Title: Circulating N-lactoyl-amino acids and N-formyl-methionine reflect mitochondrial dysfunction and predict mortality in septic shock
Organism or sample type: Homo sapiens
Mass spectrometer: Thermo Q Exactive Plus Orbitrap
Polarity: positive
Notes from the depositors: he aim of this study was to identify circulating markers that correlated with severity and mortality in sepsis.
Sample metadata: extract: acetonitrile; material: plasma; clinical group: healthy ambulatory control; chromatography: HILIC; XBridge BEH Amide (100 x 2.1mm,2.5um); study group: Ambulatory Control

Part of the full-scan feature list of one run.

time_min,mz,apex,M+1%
14.06,240.998,9.6e4,-
14.06,316.979,6.2e4,-
14.06,220.991,4.7e4,-
14.06,103.050,4.6e4,-
14.06,317.943,4.3e4,-
14.06,129.055,3.5e4,-
14.06,332.953,3.1e4,-
14.06,190.980,3.1e4,-
14.09,318.939,1.7e5,20
14.09,317.173,8.5e4,-
14.09,165.055,4.4e4,-
14.09,216.036,3.2e4,-
14.09,247.061,2.9e4,-
14.11,333.146,5.0e4,-
14.11,143.070,3.8e4,-
14.11,121.072,3.1e4,-
14.13,295.191,1.3e5,-
14.13,313.983,1.2e5,18
14.13,312.987,3.7e4,-
14.15,191.074,2.9e5,9
14.15,167.037,9.2e4,-
14.15,247.040,7.5e4,-
14.17,189.058,3.2e5,9
14.17,409.200,4.0e4,-
14.17,528.199,3.9e4,-
14.17,219.069,3.8e4,-
14.19,229.051,6.6e5,7
14.19,231.066,4.8e5,6
14.19,194.118,4.2e5,10
14.19,165.022,1.5e5,-
14.19,245.024,9.4e4,-
14.19,134.118,8.3e4,-
14.19,101.060,4.2e4,-
14.19,222.113,3.5e4,-
14.22,185.081,9.6e4,-
14.22,299.258,7.6e4,-
14.22,202.108,6.2e4,-
14.22,127.075,4.9e4,-
14.22,190.108,4.3e4,-
14.22,265.027,4.2e4,-
14.22,221.090,3.6e4,-
14.24,172.133,1.8e5,-
14.24,199.001,1.1e5,-
14.24,259.061,1.1e5,-
14.24,217.107,1.1e5,-
14.24,223.064,8.2e4,-
14.24,109.101,6.7e4,-
14.24,186.149,6.2e4,-
14.24,197.989,6.2e4,-
14.24,192.088,5.7e4,-
14.24,155.107,5.0e4,-
14.24,161.081,4.0e4,-
14.24,124.051,3.4e4,-
14.24,234.134,3.0e4,-
14.24,200.059,3.0e4,-
14.26,316.189,2.5e5,20
14.26,122.071,2.4e5,-
14.26,339.264,1.2e5,-
14.26,200.165,1.2e5,-
14.26,126.066,9.5e4,-
14.26,108.056,8.4e4,-
14.26,220.133,7.6e4,-
14.26,332.162,6.9e4,-
14.26,173.082,6.9e4,-
14.26,159.067,5.4e4,-
14.26,136.076,5.4e4,-
14.26,95.086,4.7e4,-
14.26,153.077,4.1e4,-
14.26,234.186,3.9e4,-
14.26,297.083,3.1e4,-
14.26,149.071,3.0e4,-
14.28,120.056,2.7e5,-
14.28,327.008,1.4e5,-
14.28,329.005,1.2e5,-
14.28,98.984,5.0e4,-
14.28,331.002,3.8e4,-
14.28,239.128,3.5e4,-
14.30,228.196,3.6e5,14
14.30,214.180,1.4e5,-
14.30,134.071,1.4e5,-
14.30,174.078,1.2e5,-
14.30,399.251,9.8e4,-
14.30,149.082,8.2e4,-
14.30,137.071,7.9e4,-
14.30,143.118,7.2e4,-
14.30,294.207,7.1e4,-
14.30,158.154,6.0e4,-
14.30,135.067,5.9e4,-
14.30,163.076,5.2e4,-
14.30,199.169,5.2e4,-
14.30,227.176,4.6e4,-
14.30,136.087,4.3e4,-
14.30,227.201,4.2e4,-
14.30,250.178,4.1e4,-
14.30,163.098,4.0e4,-
14.30,148.087,3.9e4,-
14.30,177.055,3.9e4,-
14.30,177.077,3.6e4,-
14.30,146.071,3.3e4,-
14.30,211.169,3.2e4,-
14.30,304.248,3.1e4,-
14.32,149.024,4.9e5,7
14.32,279.159,2.4e5,17
14.32,205.086,1.4e5,-
14.32,415.212,1.4e5,27
14.32,432.238,1.1e5,25
14.32,288.254,1.1e5,19
14.32,258.243,7.0e4,-
14.32,473.265,6.5e4,-
14.32,179.118,4.7e4,-
14.32,255.232,3.5e4,-
14.32,147.055,3.4e4,-
14.32,107.070,3.2e4,-
14.32,309.986,3.1e4,-
14.32,310.235,3.1e4,-
14.35,91.054,2.2e5,-
14.35,262.238,1.1e5,-
14.35,269.248,3.0e4,-
14.37,290.269,8.9e5,16
14.37,313.144,5.3e5,20
14.37,256.264,1.8e5,16
14.37,282.279,1.4e5,-
14.37,128.107,1.0e5,-
14.37,318.300,7.7e4,-
14.37,353.266,7.3e4,-
14.37,200.997,5.0e4,-
14.37,111.067,4.0e4,-
14.37,352.321,3.3e4,-
14.37,235.061,3.2e4,-
14.37,336.326,3.1e4,-
14.37,554.177,3.0e4,-
14.39,110.071,2.7e5,-
14.39,381.298,5.5e4,-
14.39,217.083,4.6e4,-
14.39,279.012,4.2e4,-
14.39,334.913,3.5e4,-
14.39,207.149,3.2e4,-
14.39,125.082,2.9e4,-
14.43,125.108,1.5e5,-
14.45,258.279,1.1e5,-
14.45,297.023,9.4e4,-
14.45,172.170,7.3e4,-
14.45,156.138,5.0e4,-
14.45,230.248,4.8e4,-
14.45,242.973,4.6e4,-
14.45,198.185,4.0e4,-
14.48,122.097,6.3e5,9
14.48,288.004,6.0e4,-
14.48,302.940,4.4e4,-
14.50,263.038,1.6e5,-
14.50,224.095,1.5e5,-
14.50,142.123,1.1e5,-
14.50,375.099,7.3e4,-
14.50,337.049,5.6e4,-
14.50,278.903,5.3e4,-
14.50,353.027,4.6e4,-
14.50,291.087,3.9e4,-
14.52,281.049,4.0e5,-
14.52,263.056,2.1e5,6
14.52,274.274,1.8e5,-
14.52,339.038,1.2e5,-
14.52,261.077,1.2e5,-
14.54,218.937,3.8e4,-
14.56,246.243,2.9e5,14
14.56,430.162,1.6e5,-
14.56,361.020,4.5e4,-
14.56,287.092,4.2e4,-
14.56,447.347,3.2e4,-
14.56,371.000,3.1e4,-
14.58,315.068,1.1e5,24
14.58,218.212,5.6e4,-
14.58,282.048,3.3e4,-
14.60,139.123,1.0e5,-
14.65,216.099,4.5e4,-
14.67,304.300,1.7e5,20
14.67,396.916,1.2e5,23
14.67,346.311,1.1e5,-
14.67,223.045,9.2e4,-
14.67,303.087,4.9e4,-
14.67,332.331,4.6e4,-
14.67,342.975,4.4e4,-
14.67,233.201,3.1e4,-
14.67,345.098,3.1e4,-
14.67,395.920,3.0e4,-
14.69,348.326,1.1e5,19
14.69,219.175,4.7e4,-
14.73,230.248,4.1e5,16
14.73,242.284,4.3e4,-
14.76,270.279,5.3e4,-
14.76,228.269,3.3e4,-
14.78,391.961,9.6e4,-
14.78,272.295,4.1e4,-
14.80,118.086,8.0e5,-
14.80,289.072,1.6e5,10
14.80,202.217,1.6e5,-
14.80,330.098,9.2e4,-
14.80,457.161,6.1e4,-
14.80,277.072,5.1e4,-
14.80,174.185,4.4e4,-
14.80,329.031,3.2e4,-
